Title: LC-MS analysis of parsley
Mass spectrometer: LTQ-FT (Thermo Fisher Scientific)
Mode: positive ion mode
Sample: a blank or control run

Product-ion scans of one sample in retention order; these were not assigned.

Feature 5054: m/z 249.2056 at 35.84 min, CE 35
173.0106 -- 10000 | 115.0033 -- 2122 | 116.9566 -- 1359 | 231.1858 -- 1187 | 207.9229 -- 563 | 175.0795 -- 555 | 101.0108 -- 554 | 193.0587 -- 501 | 191.0383 -- 395 | 203.0778 -- 305

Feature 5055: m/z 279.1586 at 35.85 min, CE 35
204.8952 -- 10000 | 148.9597 -- 2878 | 167.0592 -- 999 | 261.1296 -- 756 | 237.9001 -- 505 | 237.0636 -- 329 | 200.9074 -- 263 | 233.1486 -- 165 | 215.0297 -- 158 | 251.2357 -- 107

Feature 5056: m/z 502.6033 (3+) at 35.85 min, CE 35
483.9949 -- 10000 | 484.9431 -- 7773 | 344.0934 -- 3970 | 594.8064 -- 2406 | 464.1668 -- 2355 | 485.6783 -- 2151 | 439.0712 -- 2137 | 811.7202 -- 2034 | 309.5786 -- 1973 | 458.8643 -- 1823

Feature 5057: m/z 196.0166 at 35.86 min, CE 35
138.0156 -- 10000 | 154.9798 -- 7720 | 139.0493 -- 1383 | 178.1355 -- 723 | 151.9641 -- 574 | 172.9547 -- 464 | 177.1091 -- 411 | 184.2028 -- 335 | 124.1507 -- 260 | 88.8622 -- 252

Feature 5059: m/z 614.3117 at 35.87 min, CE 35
590.8273 -- 10000 | 596.1331 -- 7617 | 605.6107 -- 7354 | 307.3384 -- 5176 | 497.2234 -- 2856 | 552.0139 -- 2839 | 568.3989 -- 2532 | 576.1693 -- 2366 | 549.9538 -- 2328 | 308.9648 -- 2278

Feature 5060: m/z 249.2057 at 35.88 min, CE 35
173.0018 -- 10000 | 115.0365 -- 2844 | 116.9895 -- 1592 | 175.0156 -- 1087 | 231.2027 -- 1009 | 203.0026 -- 746 | 100.9690 -- 697 | 221.2238 -- 650 | 193.1105 -- 551 | 207.9658 -- 484

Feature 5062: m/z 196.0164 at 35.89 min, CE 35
138.0259 -- 10000 | 154.9733 -- 6006 | 139.0689 -- 1273 | 152.0067 -- 538 | 178.0838 -- 493 | 177.1712 -- 432 | 184.2001 -- 323 | 109.9929 -- 291 | 111.1098 -- 244 | 168.0973 -- 215

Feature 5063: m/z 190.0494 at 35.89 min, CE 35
149.0359 -- 10000 | 172.0533 -- 2307 | 146.1738 -- 536 | 174.9475 -- 526 | 162.1737 -- 445 | 190.0456 -- 398 | 133.9918 -- 281 | 145.0580 -- 195 | 166.9212 -- 119 | 143.0159 -- 112

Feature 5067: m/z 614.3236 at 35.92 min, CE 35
605.0471 -- 10000 | 597.4131 -- 8242 | 595.6948 -- 6875 | 599.3244 -- 6069 | 577.5637 -- 4436 | 573.2052 -- 3838 | 404.9185 -- 3599 | 608.9767 -- 3418 | 559.4826 -- 3252 | 579.1779 -- 2820

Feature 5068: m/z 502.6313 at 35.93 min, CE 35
483.9358 -- 10000 | 484.8382 -- 7808 | 457.2218 -- 7266 | 466.2074 -- 5093 | 479.8202 -- 4807 | 291.3367 -- 3020 | 446.3858 -- 2896 | 461.5168 -- 2278 | 473.7330 -- 2251 | 468.1797 -- 1876

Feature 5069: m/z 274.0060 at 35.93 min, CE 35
256.2581 -- 10000 | 233.0965 -- 5483 | 255.2768 -- 4192 | 228.1818 -- 2915 | 201.1703 -- 2756 | 245.2599 -- 1871 | 203.1295 -- 1729 | 217.2582 -- 1398 | 252.8908 -- 1140 | 191.8489 -- 1087

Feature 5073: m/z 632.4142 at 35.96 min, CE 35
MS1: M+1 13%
614.5570 -- 10000 | 619.9291 -- 7324 | 207.1800 -- 7319 | 623.8358 -- 6289 | 617.6996 -- 6201 | 615.3908 -- 6123 | 473.8087 -- 6089 | 593.8876 -- 5596 | 263.2492 -- 5493 | 571.6754 -- 5200

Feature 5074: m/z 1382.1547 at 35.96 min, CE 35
1345.9825 -- 10000

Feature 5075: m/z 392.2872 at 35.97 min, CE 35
149.0070 -- 10000 | 150.0822 -- 6880 | 280.0416 -- 3035 | 279.1936 -- 2869 | 374.2228 -- 1942 | 166.9380 -- 1826 | 375.2312 -- 1598 | 347.4075 -- 1257 | 350.9242 -- 1090 | 360.8051 -- 743

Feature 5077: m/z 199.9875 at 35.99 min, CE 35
158.9126 -- 10000 | 182.1224 -- 123 | 181.2178 -- 114

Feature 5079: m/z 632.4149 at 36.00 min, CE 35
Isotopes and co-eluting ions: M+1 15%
263.1304 -- 10000 | 474.8103 -- 5503 | 619.7439 -- 5073 | 586.0068 -- 4795 | 601.5172 -- 4597 | 429.1358 -- 3884 | 600.0708 -- 3252 | 591.9731 -- 3250 | 609.7534 -- 2622 | 614.2294 -- 2537

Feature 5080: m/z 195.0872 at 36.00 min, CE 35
138.0035 -- 10000 | 177.0821 -- 1123 | 133.0571 -- 768 | 151.1180 -- 710 | 88.9984 -- 508 | 153.9149 -- 500 | 167.0453 -- 500 | 162.9089 -- 400 | 139.0615 -- 177 | 123.9032 -- 119

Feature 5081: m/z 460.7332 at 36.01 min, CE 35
419.0699 -- 10000 | 443.1845 -- 5845 | 444.9619 -- 2903 | 414.9940 -- 2637 | 429.4074 -- 2413 | 420.0030 -- 1970 | 424.7298 -- 1935 | 404.4809 -- 1835 | 309.3677 -- 1763 | 442.5016 -- 1164

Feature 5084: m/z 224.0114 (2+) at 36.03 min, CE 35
182.9694 -- 10000 | 207.1091 -- 1814 | 206.1970 -- 1653 | 153.0729 -- 1562 | 208.1005 -- 1267 | 205.1940 -- 1150 | 151.9653 -- 914 | 165.0549 -- 561 | 176.9489 -- 495 | 200.7374 -- 446

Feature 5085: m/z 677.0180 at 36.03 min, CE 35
659.0714 -- 10000 | 605.8199 -- 4888 | 672.9641 -- 4678 | 623.0767 -- 4287 | 630.7899 -- 4041 | 574.2181 -- 4011 | 659.9681 -- 1992 | 633.5560 -- 1969 | 462.4849 -- 1941 | 632.7034 -- 1913

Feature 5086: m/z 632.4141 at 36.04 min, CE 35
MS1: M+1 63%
614.1218 -- 10000 | 263.1960 -- 9872 | 478.7440 -- 7615 | 587.2626 -- 7595 | 618.5690 -- 6021 | 536.8784 -- 4954 | 546.4583 -- 4197 | 569.8875 -- 4092 | 616.3943 -- 3577 | 591.1304 -- 2936

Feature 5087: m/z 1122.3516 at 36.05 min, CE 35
990.1482 -- 10000 | 890.1185 -- 2659 | 778.1783 -- 2377 | 878.0612 -- 1954 | 991.1855 -- 1818 | 766.3049 -- 802 | 879.0331 -- 632 | 646.1818 -- 478 | 443.0129 -- 409 | 890.8124 -- 396

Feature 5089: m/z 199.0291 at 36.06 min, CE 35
158.0153 -- 10000 | 96.9456 -- 2347 | 83.0927 -- 2277 | 107.0438 -- 1285 | 121.0207 -- 1254 | 111.0142 -- 1205 | 81.0196 -- 1080 | 100.0469 -- 1078 | 68.9074 -- 1028 | 95.0773 -- 936

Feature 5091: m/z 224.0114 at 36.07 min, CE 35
182.8936 -- 10000 | 206.0453 -- 1649 | 207.1212 -- 1600 | 153.1162 -- 1550 | 208.0988 -- 1283 | 205.1360 -- 838 | 152.0623 -- 782 | 200.9346 -- 620 | 178.1107 -- 413 | 195.1088 -- 373

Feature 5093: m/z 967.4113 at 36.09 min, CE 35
905.7763 -- 10000 | 931.1134 -- 6406 | 868.3898 -- 6211 | 920.9632 -- 6021 | 757.6367 -- 5049 | 941.0627 -- 5039 | 926.5486 -- 1948 | 839.7912 -- 872

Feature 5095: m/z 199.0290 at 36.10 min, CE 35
158.0221 -- 10000 | 82.9616 -- 2573 | 96.8589 -- 2294 | 121.1037 -- 1589 | 110.9777 -- 1523 | 107.0942 -- 1433 | 95.0457 -- 1395 | 93.0120 -- 1317 | 69.0289 -- 1198 | 113.9977 -- 1039

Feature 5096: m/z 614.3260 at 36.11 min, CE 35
595.5742 -- 10000 | 608.2355 -- 7446 | 596.4973 -- 4883 | 605.5631 -- 4797 | 572.7469 -- 4792 | 585.6620 -- 4519 | 591.7997 -- 4084 | 468.1650 -- 3611 | 557.9097 -- 3564 | 597.4859 -- 3240

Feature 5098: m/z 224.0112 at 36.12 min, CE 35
182.8913 -- 10000 | 153.0316 -- 1193 | 207.1294 -- 1138 | 152.1428 -- 1014 | 208.2309 -- 975 | 206.0780 -- 910 | 200.8856 -- 371 | 196.1107 -- 315 | 161.0041 -- 271 | 121.0838 -- 250

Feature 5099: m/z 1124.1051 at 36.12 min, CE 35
792.2159 -- 10000 | 992.1064 -- 7769 | 991.0208 -- 7725 | 993.1130 -- 7300 | 1024.3795 -- 5088 | 779.0511 -- 3660 | 1104.3022 -- 3455 | 879.1865 -- 2861 | 859.3126 -- 1969 | 1105.8755 -- 1541

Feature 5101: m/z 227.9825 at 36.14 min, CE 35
186.9362 -- 10000 | 210.0959 -- 343 | 209.1334 -- 121

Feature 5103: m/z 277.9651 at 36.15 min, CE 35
235.1963 -- 10000 | 237.0345 -- 6582 | 260.0521 -- 2306 | 195.1780 -- 872 | 233.2083 -- 547 | 259.2058 -- 531 | 246.0585 -- 475 | 265.9874 -- 472 | 182.9053 -- 446 | 261.0494 -- 429

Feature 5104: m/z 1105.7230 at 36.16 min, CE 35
969.7231 -- 10000 | 1043.8560 -- 7231

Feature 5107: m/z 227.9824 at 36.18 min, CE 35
186.8759 -- 10000 | 210.0625 -- 381 | 204.9304 -- 103

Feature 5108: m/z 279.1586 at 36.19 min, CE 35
204.8901 -- 10000 | 148.9968 -- 2715 | 167.0061 -- 997 | 261.1511 -- 725 | 238.0193 -- 435 | 233.1804 -- 240 | 222.9548 -- 127 | 236.9512 -- 111 | 251.1268 -- 102 | 234.8977 -- 100

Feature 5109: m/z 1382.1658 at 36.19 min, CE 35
1285.7568 -- 10000 | 1353.1332 -- 9106

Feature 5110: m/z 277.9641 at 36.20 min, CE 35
235.2554 -- 10000 | 237.0797 -- 6826 | 260.1621 -- 4280 | 259.2651 -- 1439 | 250.0312 -- 583 | 254.2011 -- 557 | 177.1393 -- 458 | 130.9365 -- 435 | 256.9567 -- 383 | 183.0822 -- 357

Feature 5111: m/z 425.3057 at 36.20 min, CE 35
407.2092 -- 10000 | 384.1700 -- 9287 | 382.9078 -- 8223 | 413.4562 -- 7031 | 406.3315 -- 6436 | 379.3686 -- 4602 | 365.2293 -- 3643 | 204.9371 -- 2502 | 325.0137 -- 2441 | 150.0487 -- 2402

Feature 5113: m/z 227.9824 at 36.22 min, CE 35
186.8831 -- 10000 | 210.1405 -- 310

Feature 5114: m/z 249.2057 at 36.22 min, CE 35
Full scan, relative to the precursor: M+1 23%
173.1251 -- 10000 | 114.9276 -- 3450 | 231.1164 -- 2136 | 116.9863 -- 1149 | 175.0038 -- 1141 | 208.8793 -- 562 | 101.0248 -- 528 | 193.1223 -- 502 | 208.0626 -- 464 | 221.0428 -- 418

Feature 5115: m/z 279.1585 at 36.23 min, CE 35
204.9233 -- 10000 | 149.0241 -- 2465 | 166.9339 -- 1131 | 237.9373 -- 721 | 261.1752 -- 609 | 250.9748 -- 298 | 235.0940 -- 213 | 243.0093 -- 157 | 201.1134 -- 157 | 233.1760 -- 140

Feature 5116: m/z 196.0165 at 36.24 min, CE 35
137.9660 -- 10000 | 154.9421 -- 6934 | 139.1061 -- 1803 | 178.1677 -- 745 | 110.0045 -- 358 | 152.0683 -- 295 | 151.0732 -- 287 | 184.1025 -- 271 | 124.0474 -- 262 | 89.0386 -- 258

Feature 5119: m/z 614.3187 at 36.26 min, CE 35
596.3137 -- 10000 | 599.0413 -- 4358 | 578.9577 -- 4048 | 567.3610 -- 3108 | 575.4533 -- 2371 | 500.8882 -- 1941 | 597.1202 -- 1870 | 595.3081 -- 1837 | 504.9749 -- 1798 | 488.3459 -- 1738

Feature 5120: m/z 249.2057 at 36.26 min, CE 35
173.0741 -- 10000 | 115.0290 -- 2340 | 231.0907 -- 1772 | 117.0043 -- 1265 | 221.0605 -- 595 | 175.1231 -- 577 | 203.0748 -- 509 | 208.0895 -- 347 | 207.1515 -- 323 | 191.0562 -- 298

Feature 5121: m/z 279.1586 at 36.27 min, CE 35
204.9843 -- 10000 | 149.0700 -- 3687 | 167.0212 -- 1331 | 261.2153 -- 1323 | 238.1712 -- 499 | 251.2106 -- 257 | 233.0928 -- 237 | 201.0456 -- 204 | 248.8889 -- 166 | 235.9114 -- 164

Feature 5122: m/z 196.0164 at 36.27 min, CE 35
138.0964 -- 10000 | 154.9505 -- 8765 | 139.0837 -- 1566 | 178.1291 -- 873 | 151.0474 -- 420 | 151.9635 -- 391 | 133.0661 -- 391 | 177.0868 -- 318 | 89.0142 -- 234 | 94.9067 -- 233

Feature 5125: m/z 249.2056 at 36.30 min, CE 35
173.1148 -- 10000 | 114.8904 -- 3799 | 231.1090 -- 2148 | 117.0670 -- 1052 | 100.9818 -- 976 | 221.0281 -- 685 | 175.0384 -- 680 | 193.0543 -- 609 | 202.9606 -- 609 | 191.0390 -- 469

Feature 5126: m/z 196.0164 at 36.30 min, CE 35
138.0350 -- 10000 | 154.9179 -- 6489 | 139.0413 -- 904 | 178.1782 -- 600 | 151.1468 -- 462 | 133.0291 -- 461 | 152.0000 -- 403 | 88.9854 -- 338 | 178.9783 -- 331 | 163.1656 -- 282

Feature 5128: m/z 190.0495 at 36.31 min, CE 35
148.8808 -- 10000 | 172.0332 -- 2273 | 172.9607 -- 285 | 162.0617 -- 280 | 166.9614 -- 223 | 145.0811 -- 212 | 174.8886 -- 197 | 102.0964 -- 179 | 94.0203 -- 156 | 147.9533 -- 142

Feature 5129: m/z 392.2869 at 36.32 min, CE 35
148.9764 -- 10000 | 150.0707 -- 4402 | 347.1622 -- 1898 | 374.4033 -- 1825 | 168.0330 -- 1747 | 279.0584 -- 1417 | 279.7604 -- 1121 | 373.7283 -- 1083 | 319.0732 -- 1049 | 372.2893 -- 835

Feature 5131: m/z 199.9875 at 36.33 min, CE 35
158.9261 -- 10000 | 182.0864 -- 132 | 111.0375 -- 112

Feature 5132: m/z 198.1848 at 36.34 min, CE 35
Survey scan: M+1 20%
156.8064 -- 10000 | 97.0741 -- 9224 | 83.0706 -- 8818 | 121.0416 -- 5464 | 107.0993 -- 5342 | 81.0171 -- 5312 | 68.9343 -- 5288 | 95.0796 -- 4531 | 128.1368 -- 4287 | 92.9823 -- 3948

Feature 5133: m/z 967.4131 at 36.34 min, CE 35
955.2955 -- 10000 | 939.6194 -- 6226 | 839.2837 -- 5947 | 661.4705 -- 5679 | 948.9234 -- 5337 | 931.8110 -- 5303 | 616.4400 -- 4268 | 904.8071 -- 3213 | 847.8749 -- 1908 | 949.6404 -- 1790

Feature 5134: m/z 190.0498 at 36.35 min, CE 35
148.9651 -- 10000 | 172.0013 -- 2905 | 173.2195 -- 508 | 167.0459 -- 502 | 146.0017 -- 453 | 144.8790 -- 244 | 158.0683 -- 227 | 128.0605 -- 225 | 133.0653 -- 200 | 174.8569 -- 157

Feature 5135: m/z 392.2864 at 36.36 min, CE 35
148.9727 -- 10000 | 150.0447 -- 7632 | 375.1239 -- 4661 | 351.0456 -- 2401 | 374.0735 -- 2106 | 356.7987 -- 1908 | 381.0886 -- 1871 | 280.0239 -- 1576 | 234.0897 -- 1271 | 347.3102 -- 1055

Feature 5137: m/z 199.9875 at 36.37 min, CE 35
158.8671 -- 10000 | 182.0009 -- 118 | 176.8178 -- 110

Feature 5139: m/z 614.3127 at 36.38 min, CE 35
287.3250 -- 10000 | 605.4401 -- 8862 | 595.5441 -- 8223 | 579.4280 -- 6533 | 316.1888 -- 4521 | 575.8312 -- 3975 | 597.2768 -- 3701 | 558.9438 -- 3137 | 611.6308 -- 2883 | 596.3401 -- 2744

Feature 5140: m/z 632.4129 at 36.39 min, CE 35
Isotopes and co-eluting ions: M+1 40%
278.0547 -- 10000 | 614.1693 -- 7373 | 207.1995 -- 6855 | 611.0948 -- 5317 | 570.0410 -- 5259 | 263.0219 -- 4841 | 594.6639 -- 4456 | 615.1621 -- 4165 | 475.2115 -- 3713 | 522.3484 -- 3101

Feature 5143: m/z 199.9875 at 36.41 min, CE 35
158.9404 -- 10000 | 111.0789 -- 118

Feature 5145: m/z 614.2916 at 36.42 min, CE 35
575.5977 -- 10000 | 485.3934 -- 7593 | 268.2986 -- 6841 | 597.4796 -- 6743 | 573.0558 -- 6499 | 508.7457 -- 6465 | 568.2488 -- 6372 | 498.8978 -- 5684 | 602.2964 -- 5503 | 583.8016 -- 5439

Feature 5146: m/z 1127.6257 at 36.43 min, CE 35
1110.6194 -- 10000 | 1109.9514 -- 2969

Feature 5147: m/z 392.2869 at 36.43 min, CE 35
149.0345 -- 10000 | 149.9910 -- 5303 | 373.9433 -- 4041 | 279.0955 -- 1946 | 167.0103 -- 1870 | 346.7197 -- 1581 | 350.6648 -- 1333 | 303.1693 -- 1168 | 167.9737 -- 1073 | 322.2206 -- 964

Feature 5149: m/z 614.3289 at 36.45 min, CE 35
596.1832 -- 10000 | 450.0845 -- 3704 | 570.2438 -- 2407 | 330.3017 -- 1896 | 597.0200 -- 1687 | 572.5434 -- 1658 | 524.0242 -- 1370 | 567.2985 -- 1262 | 554.5812 -- 1246 | 411.0734 -- 1180

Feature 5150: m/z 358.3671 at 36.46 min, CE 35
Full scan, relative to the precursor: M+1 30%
340.4227 -- 10000 | 341.3731 -- 2756 | 316.9957 -- 346 | 102.1262 -- 260 | 295.2632 -- 170 | 255.1667 -- 140 | 282.2978 -- 114

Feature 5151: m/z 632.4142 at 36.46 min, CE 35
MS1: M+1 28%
436.1892 -- 10000 | 613.9676 -- 4629 | 263.2655 -- 4312 | 596.1027 -- 3262 | 207.1385 -- 2086 | 614.6788 -- 1761 | 590.8599 -- 1713 | 473.5729 -- 1344 | 573.0994 -- 1251 | 549.9891 -- 1218

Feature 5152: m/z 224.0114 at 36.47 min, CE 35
182.9100 -- 10000 | 207.1105 -- 1887 | 205.1235 -- 1083 | 153.1796 -- 1057 | 200.8862 -- 1057 | 206.0581 -- 865 | 208.0422 -- 701 | 167.1298 -- 419 | 210.1958 -- 371 | 154.1460 -- 293

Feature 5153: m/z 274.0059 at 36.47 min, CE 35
256.0901 -- 10000 | 255.2115 -- 8940 | 232.9232 -- 8535 | 232.2346 -- 4277 | 203.0910 -- 3196 | 250.8586 -- 3047 | 246.1986 -- 2339 | 213.1468 -- 2291 | 159.1281 -- 2159 | 264.7461 -- 1891

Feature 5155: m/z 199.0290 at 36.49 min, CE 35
157.9861 -- 10000 | 97.0799 -- 2993 | 83.0457 -- 2332 | 81.0125 -- 1818 | 121.1063 -- 1797 | 111.0796 -- 1469 | 107.0893 -- 1398 | 68.9663 -- 1324 | 95.0972 -- 1240 | 100.0698 -- 1113

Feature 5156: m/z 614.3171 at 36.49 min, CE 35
567.8911 -- 10000 | 595.6617 -- 5161 | 596.8439 -- 4980 | 394.3286 -- 4971 | 578.0110 -- 4761 | 547.8608 -- 3901 | 358.1047 -- 2301 | 570.6522 -- 1852 | 553.9622 -- 1727 | 566.7230 -- 1536

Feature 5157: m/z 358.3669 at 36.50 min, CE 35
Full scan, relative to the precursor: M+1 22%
341.3742 -- 10000 | 339.7841 -- 5532 | 317.1346 -- 1393 | 106.0880 -- 1247 | 312.2586 -- 692 | 295.1171 -- 615 | 229.0909 -- 525 | 315.3038 -- 414 | 260.1726 -- 362 | 287.2345 -- 253

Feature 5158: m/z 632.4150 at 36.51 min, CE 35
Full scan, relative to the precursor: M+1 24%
474.9174 -- 10000 | 613.3961 -- 5574 | 207.1196 -- 4612 | 623.3666 -- 4133 | 395.3064 -- 3101 | 604.3951 -- 3069 | 608.6796 -- 3068 | 568.5344 -- 2975 | 502.4659 -- 2784 | 574.3309 -- 2544

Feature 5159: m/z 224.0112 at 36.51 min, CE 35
182.9774 -- 10000 | 207.0994 -- 1825 | 153.1024 -- 1687 | 207.9892 -- 1577 | 200.8565 -- 958 | 206.0354 -- 957 | 152.0063 -- 844 | 205.0122 -- 774 | 196.0780 -- 452 | 180.7974 -- 353

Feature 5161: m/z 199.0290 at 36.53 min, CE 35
158.0326 -- 10000 | 82.9800 -- 2881 | 97.0215 -- 2576 | 107.0847 -- 1714 | 121.1105 -- 1503 | 111.0272 -- 1459 | 95.0079 -- 1339 | 81.0380 -- 1244 | 69.0234 -- 1213 | 92.9581 -- 1130

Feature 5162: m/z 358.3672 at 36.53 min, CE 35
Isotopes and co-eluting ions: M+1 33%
340.4032 -- 10000 | 316.9556 -- 233 | 334.8203 -- 175 | 286.2440 -- 169 | 106.0528 -- 150

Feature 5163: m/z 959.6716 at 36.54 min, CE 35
851.2115 -- 10000 | 942.1313 -- 8022 | 864.3442 -- 5952 | 941.1089 -- 5840 | 871.9532 -- 5811 | 491.2360 -- 4756 | 930.6755 -- 2491 | 923.0357 -- 2482 | 916.5374 -- 1787

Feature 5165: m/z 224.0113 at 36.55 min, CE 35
182.8198 -- 10000 | 153.1114 -- 1493 | 200.9523 -- 1400 | 205.2398 -- 1152 | 207.0263 -- 1086 | 208.1460 -- 582 | 206.1887 -- 563 | 165.0371 -- 410 | 166.0173 -- 394 | 195.0506 -- 360

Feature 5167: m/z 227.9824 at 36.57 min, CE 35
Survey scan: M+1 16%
186.9523 -- 10000 | 210.1551 -- 316 | 199.9635 -- 122

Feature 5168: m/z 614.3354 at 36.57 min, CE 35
596.1279 -- 10000 | 585.3074 -- 3066 | 572.0898 -- 2883 | 573.2774 -- 2822 | 578.0062 -- 2294 | 598.6833 -- 2228 | 307.7039 -- 2219 | 477.7117 -- 1746 | 570.6678 -- 1670 | 581.9880 -- 1501

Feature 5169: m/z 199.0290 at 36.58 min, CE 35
157.9012 -- 10000 | 97.0818 -- 2430 | 83.0046 -- 2068 | 110.9830 -- 1730 | 107.1052 -- 1578 | 68.9388 -- 1290 | 121.1028 -- 1152 | 80.9455 -- 1058 | 93.0111 -- 997 | 95.0694 -- 823

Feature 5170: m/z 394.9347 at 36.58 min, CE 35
377.1512 -- 10000 | 293.1746 -- 5366 | 351.8605 -- 2949 | 353.9638 -- 2859 | 359.2696 -- 2764 | 311.0472 -- 2649 | 348.8248 -- 2419 | 351.0448 -- 2034 | 375.9292 -- 1295 | 145.0057 -- 1128

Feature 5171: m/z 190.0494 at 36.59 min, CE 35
148.9989 -- 10000 | 171.9934 -- 2639 | 162.1157 -- 751 | 175.8308 -- 253 | 147.1331 -- 176 | 173.1204 -- 170 | 134.1442 -- 147

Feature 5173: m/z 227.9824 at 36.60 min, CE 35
186.9451 -- 10000 | 209.9263 -- 277 | 209.1401 -- 179 | 205.0436 -- 108 | 129.9553 -- 103

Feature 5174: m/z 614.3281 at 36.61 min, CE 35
596.7420 -- 10000 | 597.5153 -- 2705 | 604.0614 -- 2390 | 595.6691 -- 2275 | 455.1980 -- 2195 | 542.8644 -- 1442 | 323.3002 -- 1382 | 569.2306 -- 1355 | 532.4241 -- 1332 | 268.8533 -- 1167

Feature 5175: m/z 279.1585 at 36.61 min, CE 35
204.8155 -- 10000 | 149.0578 -- 3159 | 167.0750 -- 1108 | 261.1868 -- 590 | 237.9414 -- 461 | 237.0186 -- 253 | 233.1521 -- 165 | 243.0452 -- 138 | 220.8612 -- 120 | 252.9342 -- 107

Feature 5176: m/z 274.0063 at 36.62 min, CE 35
232.9396 -- 10000 | 256.2418 -- 5840 | 255.0468 -- 4573 | 228.1765 -- 2468 | 251.0188 -- 2018 | 160.1523 -- 1801 | 198.0981 -- 961 | 153.1253 -- 808 | 230.8246 -- 780 | 175.2133 -- 750

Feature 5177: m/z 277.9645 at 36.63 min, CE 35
235.2442 -- 10000 | 236.8712 -- 9634 | 260.0344 -- 3396 | 219.2373 -- 942 | 161.1602 -- 757 | 259.0188 -- 736 | 255.0894 -- 650 | 232.1458 -- 622 | 262.8453 -- 610 | 250.0712 -- 562

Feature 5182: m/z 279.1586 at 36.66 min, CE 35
204.8661 -- 10000 | 148.9571 -- 2277 | 167.0567 -- 1166 | 237.7979 -- 1016 | 261.0625 -- 578 | 201.1822 -- 265 | 250.9380 -- 231 | 233.1447 -- 137 | 222.9929 -- 125 | 235.9888 -- 106

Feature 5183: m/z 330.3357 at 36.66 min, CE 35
312.3157 -- 10000 | 289.1005 -- 841 | 106.1450 -- 743 | 286.2745 -- 706 | 313.3302 -- 583 | 102.0028 -- 471 | 284.1417 -- 218 | 290.0508 -- 217 | 252.1558 -- 190 | 267.1977 -- 183

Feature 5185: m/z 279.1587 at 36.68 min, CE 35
204.8109 -- 10000 | 149.0694 -- 2500 | 166.9354 -- 1216 | 261.0939 -- 656 | 237.9102 -- 577 | 236.7877 -- 268 | 223.0840 -- 172 | 251.1556 -- 147 | 221.2481 -- 133 | 233.2708 -- 128

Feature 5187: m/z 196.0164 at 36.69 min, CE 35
138.0385 -- 10000 | 154.9939 -- 7744 | 138.9681 -- 1898 | 152.0468 -- 794 | 178.2087 -- 794 | 132.9162 -- 482 | 177.0830 -- 473 | 151.1981 -- 385 | 172.9304 -- 384 | 179.1794 -- 382

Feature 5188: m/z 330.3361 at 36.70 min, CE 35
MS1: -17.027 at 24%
312.3393 -- 10000 | 106.0638 -- 907 | 286.3264 -- 851 | 288.9205 -- 578 | 102.1194 -- 482 | 313.2559 -- 438 | 253.9594 -- 374 | 300.9682 -- 344 | 302.1527 -- 301 | 306.0871 -- 256

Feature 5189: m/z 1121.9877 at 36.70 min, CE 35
990.2656 -- 10000 | 890.2139 -- 2725 | 790.1917 -- 2445 | 878.1239 -- 1808 | 778.1571 -- 1697 | 991.2603 -- 995 | 677.9671 -- 823 | 998.6798 -- 587 | 891.4001 -- 499 | 767.1619 -- 421

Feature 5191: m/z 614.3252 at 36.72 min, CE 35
596.3216 -- 10000 | 594.3774 -- 7422 | 597.3924 -- 6387 | 558.1063 -- 6323 | 287.2332 -- 6123 | 567.9666 -- 4595 | 590.5391 -- 4409 | 540.4258 -- 4136 | 558.8546 -- 4133 | 353.1269 -- 3984

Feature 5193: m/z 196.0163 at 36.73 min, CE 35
137.9813 -- 10000 | 154.8957 -- 7759 | 139.0516 -- 1672 | 152.0473 -- 651 | 151.0730 -- 573 | 178.1129 -- 555 | 177.0822 -- 465 | 150.1932 -- 406 | 110.0089 -- 346 | 89.0007 -- 287

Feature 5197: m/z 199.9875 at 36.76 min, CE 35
158.8881 -- 10000 | 182.1174 -- 177

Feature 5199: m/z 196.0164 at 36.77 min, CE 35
138.0301 -- 10000 | 154.8397 -- 6870 | 139.0971 -- 1331 | 178.1183 -- 587 | 110.0055 -- 444 | 163.1960 -- 301 | 89.0287 -- 262 | 161.1323 -- 262 | 135.1806 -- 189 | 172.8854 -- 150

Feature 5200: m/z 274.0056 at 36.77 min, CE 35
232.8401 -- 10000 | 256.1876 -- 4463 | 188.8961 -- 2551 | 197.0234 -- 1604 | 246.2436 -- 1203 | 217.2325 -- 1182 | 177.1522 -- 1170 | 161.1981 -- 1120 | 245.0543 -- 1099 | 251.1353 -- 921

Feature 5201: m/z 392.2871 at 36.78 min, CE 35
148.9379 -- 10000 | 149.9838 -- 4880 | 373.9399 -- 3613 | 279.9290 -- 2944 | 167.0835 -- 2239 | 374.8069 -- 2107 | 260.0624 -- 1833 | 364.1416 -- 1683 | 355.4304 -- 1278 | 375.4475 -- 858

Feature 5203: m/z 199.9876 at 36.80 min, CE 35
158.8845 -- 10000 | 181.9648 -- 187

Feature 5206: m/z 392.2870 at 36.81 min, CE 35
149.0062 -- 10000 | 150.0842 -- 4690 | 348.1519 -- 3286 | 278.9697 -- 3076 | 374.0406 -- 2573 | 350.9249 -- 2458 | 168.1067 -- 1942 | 368.3658 -- 1497 | 359.9052 -- 1353 | 166.8229 -- 1223

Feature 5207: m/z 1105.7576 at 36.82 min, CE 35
1069.7205 -- 10000 | 1058.3442 -- 5573 | 657.3815 -- 4093 | 1088.5040 -- 3219

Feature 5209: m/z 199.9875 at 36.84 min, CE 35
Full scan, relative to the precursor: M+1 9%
158.8907 -- 10000 | 182.0279 -- 140 | 111.1508 -- 104

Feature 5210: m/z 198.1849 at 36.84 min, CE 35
157.0207 -- 10000 | 97.0723 -- 9961 | 83.0717 -- 9751 | 107.0457 -- 5527 | 95.0465 -- 5176 | 81.0654 -- 4988 | 121.1303 -- 4548 | 92.9576 -- 3728 | 111.0350 -- 3669 | 69.0309 -- 3384

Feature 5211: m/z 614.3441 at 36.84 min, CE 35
596.0015 -- 10000 | 577.9045 -- 2881 | 540.6255 -- 2678 | 534.8150 -- 2412 | 597.0517 -- 2386 | 591.3257 -- 2334 | 606.1660 -- 2052 | 579.4714 -- 1970 | 572.7595 -- 1930 | 599.0650 -- 1611

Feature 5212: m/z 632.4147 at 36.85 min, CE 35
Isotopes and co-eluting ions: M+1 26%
586.0678 -- 10000 | 475.1260 -- 6118 | 614.2398 -- 5991 | 207.2175 -- 5933 | 613.4418 -- 3113 | 587.6990 -- 3025 | 263.2061 -- 2998 | 620.6237 -- 2642 | 432.4061 -- 2228 | 615.6224 -- 1904

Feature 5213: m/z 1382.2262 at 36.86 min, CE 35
1345.4805 -- 10000 | 1366.4243 -- 3230 | 1363.8042 -- 2805

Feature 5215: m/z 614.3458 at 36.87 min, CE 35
595.6915 -- 10000 | 542.5128 -- 6323 | 349.9897 -- 6172 | 596.7309 -- 4456 | 568.0208 -- 3506 | 551.0912 -- 2664 | 573.0260 -- 2340 | 512.0991 -- 1782 | 276.2013 -- 1740 | 606.7918 -- 1699

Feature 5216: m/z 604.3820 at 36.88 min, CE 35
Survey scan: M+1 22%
207.1238 -- 10000 | 474.9170 -- 9814 | 263.2503 -- 4814 | 587.2722 -- 2261 | 530.7684 -- 2144 | 586.0584 -- 1881 | 177.1240 -- 1298 | 563.6218 -- 1168 | 558.0856 -- 1036 | 600.4167 -- 884

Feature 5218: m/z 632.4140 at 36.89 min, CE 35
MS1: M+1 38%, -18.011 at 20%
207.0546 -- 10000 | 613.7010 -- 8760 | 614.4707 -- 6514 | 475.2917 -- 5786 | 366.2034 -- 5571 | 596.3994 -- 3958 | 350.0599 -- 3474 | 576.6650 -- 3245 | 623.7801 -- 2664 | 451.3315 -- 2659

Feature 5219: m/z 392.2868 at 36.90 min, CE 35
148.9517 -- 10000 | 149.9864 -- 3923 | 280.1782 -- 2134 | 374.0295 -- 2074 | 350.9666 -- 1841 | 311.2003 -- 1660 | 374.7077 -- 1163 | 346.0595 -- 1082 | 167.0581 -- 941 | 332.7431 -- 885

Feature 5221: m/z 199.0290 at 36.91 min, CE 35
158.0319 -- 10000 | 97.0976 -- 2261 | 83.0675 -- 1842 | 111.0866 -- 1417 | 68.9950 -- 1366 | 95.0388 -- 1205 | 106.9508 -- 1183 | 93.0722 -- 1065 | 121.1616 -- 1041 | 114.1189 -- 1006

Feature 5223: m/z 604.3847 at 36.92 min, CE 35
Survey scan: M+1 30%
475.0568 -- 10000 | 263.1179 -- 4580 | 207.1456 -- 4529 | 530.9368 -- 2556 | 586.0084 -- 1956 | 582.1162 -- 1577 | 594.7952 -- 1548 | 586.6958 -- 1075 | 569.0718 -- 828 | 177.1115 -- 797

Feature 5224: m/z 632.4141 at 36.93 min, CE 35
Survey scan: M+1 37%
614.8175 -- 10000 | 614.1251 -- 5825 | 623.8168 -- 3806 | 570.9317 -- 3525 | 600.2551 -- 3486 | 497.0081 -- 2861 | 560.2413 -- 2632 | 579.1095 -- 2197 | 475.2420 -- 2092 | 587.8069 -- 1923

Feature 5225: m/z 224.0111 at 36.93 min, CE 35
182.9074 -- 10000 | 207.1651 -- 1901 | 152.0265 -- 1298 | 153.0254 -- 1135 | 200.8143 -- 825 | 205.1023 -- 751 | 208.1538 -- 625 | 178.1402 -- 561 | 209.2019 -- 502 | 167.0397 -- 380

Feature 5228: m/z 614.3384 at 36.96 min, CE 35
596.0645 -- 10000 | 569.4796 -- 6470 | 597.2628 -- 5674 | 573.0281 -- 4973 | 406.4924 -- 3301 | 499.1338 -- 2747 | 554.3511 -- 2394 | 612.5897 -- 2363 | 590.0875 -- 2001 | 503.8931 -- 1962

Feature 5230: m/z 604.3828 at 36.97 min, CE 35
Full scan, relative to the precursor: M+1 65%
475.1313 -- 10000 | 263.3044 -- 6821 | 207.1412 -- 6250 | 530.8097 -- 5479 | 474.4594 -- 3328 | 581.2165 -- 1602 | 395.7921 -- 1339 | 250.2390 -- 1238 | 563.0055 -- 1017 | 450.9562 -- 988

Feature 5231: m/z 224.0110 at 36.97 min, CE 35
182.9089 -- 10000 | 153.1336 -- 1833 | 152.0905 -- 1315 | 207.0799 -- 1245 | 200.8975 -- 840 | 208.0052 -- 676 | 206.2377 -- 617 | 178.1895 -- 288 | 196.0317 -- 286 | 179.1774 -- 269

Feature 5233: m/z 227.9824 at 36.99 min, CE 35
186.9757 -- 10000 | 209.9133 -- 293

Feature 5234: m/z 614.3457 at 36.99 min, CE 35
596.0657 -- 10000 | 223.2708 -- 4016 | 578.4964 -- 3435 | 588.0330 -- 3364 | 286.7636 -- 3208 | 521.0790 -- 2546 | 585.8037 -- 2039 | 605.7247 -- 1802 | 582.9382 -- 1733 | 579.1445 -- 1704
